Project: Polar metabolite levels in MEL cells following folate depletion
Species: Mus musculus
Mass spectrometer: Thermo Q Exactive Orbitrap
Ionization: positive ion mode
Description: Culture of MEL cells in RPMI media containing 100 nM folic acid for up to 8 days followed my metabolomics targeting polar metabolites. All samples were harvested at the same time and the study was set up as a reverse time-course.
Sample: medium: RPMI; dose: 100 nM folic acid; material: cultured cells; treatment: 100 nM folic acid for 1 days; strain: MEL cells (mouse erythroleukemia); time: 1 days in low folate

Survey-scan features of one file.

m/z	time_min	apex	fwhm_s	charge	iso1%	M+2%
331.062	9.43	7.4e4	14	-	-	-
280.162	9.43	6.7e4	7	-	-	-
390.096	9.43	6.4e4	11	-	-	-
352.320	9.43	6.4e4	7	-	-	-
495.101	9.45	1.2e5	11	1	11	-
384.042	9.47	7.2e5	15	-	-	-
126.022	9.47	4.2e5	14	-	-	-
191.066	9.47	2.8e5	30	-	-	-
255.058	9.47	2.7e5	12	-	-	-
167.154	9.47	2.3e5	34	-	-	-
566.042	9.47	2.1e5	18	-	-	-
318.025	9.47	2.1e5	10	-	-	-
398.016	9.47	2.0e5	16	-	-	-
344.053	9.47	2.0e5	9	-	-	-
304.114	9.47	1.8e5	11	-	-	-
251.050	9.47	1.8e5	7	-	-	-
365.105	9.47	1.4e5	11	-	-	-
112.050	9.47	1.2e5	9	-	-	-
396.987	9.47	1.1e5	9	-	-	-
387.070	9.47	1.0e5	11	-	-	-
482.405	9.47	9.1e4	7	-	-	-
417.009	9.47	9.1e4	7	-	-	-
379.655	9.47	8.6e4	7	-	-	-
383.399	9.47	8.2e4	7	-	-	-
515.092	9.47	7.5e4	7	-	-	-
396.113	9.47	7.3e4	11	-	-	-
276.155	9.47	7.2e4	7	-	-	-
373.037	9.49	5.1e5	12	-	-	-
344.065	9.49	1.5e5	14	-	-	-
233.076	9.51	7.6e5	14	-	-	-
394.078	9.51	7.6e5	17	1	9	-
133.055	9.51	7.5e5	7	-	-	-
362.060	9.51	7.0e5	20	-	-	-
399.013	9.51	6.7e5	17	1	15	11
177.047	9.51	5.3e5	14	-	-	-
85.028	9.51	4.7e5	23	-	-	-
323.144	9.51	4.6e5	11	1	17	-
568.053	9.51	4.5e5	20	-	-	-
743.086	9.51	3.3e5	14	-	-	-
377.029	9.51	3.2e5	23	-	-	-
545.091	9.51	2.6e5	8	-	-	-
374.041	9.51	2.3e5	11	-	-	-
442.088	9.51	1.5e5	10	-	-	-
253.065	9.51	1.1e5	7	-	-	-
347.039	9.51	9.7e4	7	-	-	-
402.027	9.51	9.4e4	5	-	-	-
412.089	9.51	9.3e4	7	-	-	-
405.143	9.51	9.2e4	9	-	-	-
311.123	9.51	8.8e4	7	-	-	-
390.116	9.51	7.9e4	7	-	-	-
348.575	9.51	7.9e4	7	-	-	-
277.199	9.51	7.7e4	7	-	-	-
479.034	9.51	7.6e4	7	-	-	-
531.561	9.51	7.0e4	9	-	-	-
403.094	9.51	7.0e4	7	-	-	-
263.002	9.51	6.9e4	7	-	-	-
266.115	9.51	6.9e4	7	-	-	-
497.123	9.51	6.4e4	9	-	-	-
365.129	9.53	2.3e5	9	-	-	-
113.023	9.54	8.2e5	18	-	-	-
88.039	9.54	7.9e5	11	-	-	-
492.113	9.54	7.4e5	16	-	-	-
177.031	9.54	6.6e5	11	-	-	-
483.109	9.54	5.4e5	8	1	26	-
190.071	9.54	5.3e5	14	-	-	-
232.042	9.54	3.0e5	16	-	-	-
335.102	9.54	2.9e5	9	-	-	-
553.061	9.54	2.9e5	14	-	-	-
423.110	9.54	2.6e5	11	-	-	-
115.039	9.54	2.2e5	11	-	-	-
389.011	9.54	2.0e5	9	-	-	-
317.078	9.54	2.0e5	8	-	-	-
70.029	9.54	1.8e5	9	-	-	-
416.067	9.54	1.7e5	23	1	38	-
177.102	9.54	1.4e5	14	-	-	-
362.186	9.54	1.2e5	14	-	-	-
98.024	9.54	1.2e5	9	-	-	-
323.017	9.54	1.1e5	9	-	-	-
279.686	9.54	1.1e5	14	-	-	-
393.290	9.54	9.4e4	7	-	-	-
386.093	9.54	9.3e4	7	-	-	-
365.012	9.54	8.2e4	9	-	-	-
507.094	9.54	7.9e4	7	-	-	-
258.072	9.54	7.8e4	5	-	-	-
313.011	9.54	6.5e4	7	-	-	-
451.158	9.54	5.8e4	7	-	-	-
412.138	9.56	1.6e5	10	-	-	-
375.539	9.56	1.6e5	14	-	-	-
467.548	9.56	6.5e4	11	-	-	-
222.097	9.58	7.7e5	18	-	-	-
111.008	9.58	6.2e5	16	-	-	-
237.006	9.58	6.1e5	16	-	-	-
435.020	9.58	3.9e5	16	1	16	-
272.043	9.58	3.1e5	15	-	-	-
130.022	9.58	2.2e5	16	-	-	-
361.171	9.58	1.7e5	14	-	-	-
380.088	9.58	1.6e5	11	-	-	-
276.040	9.58	1.5e5	7	-	-	-
369.085	9.58	1.5e5	16	-	-	-
413.038	9.58	1.4e5	14	-	-	-
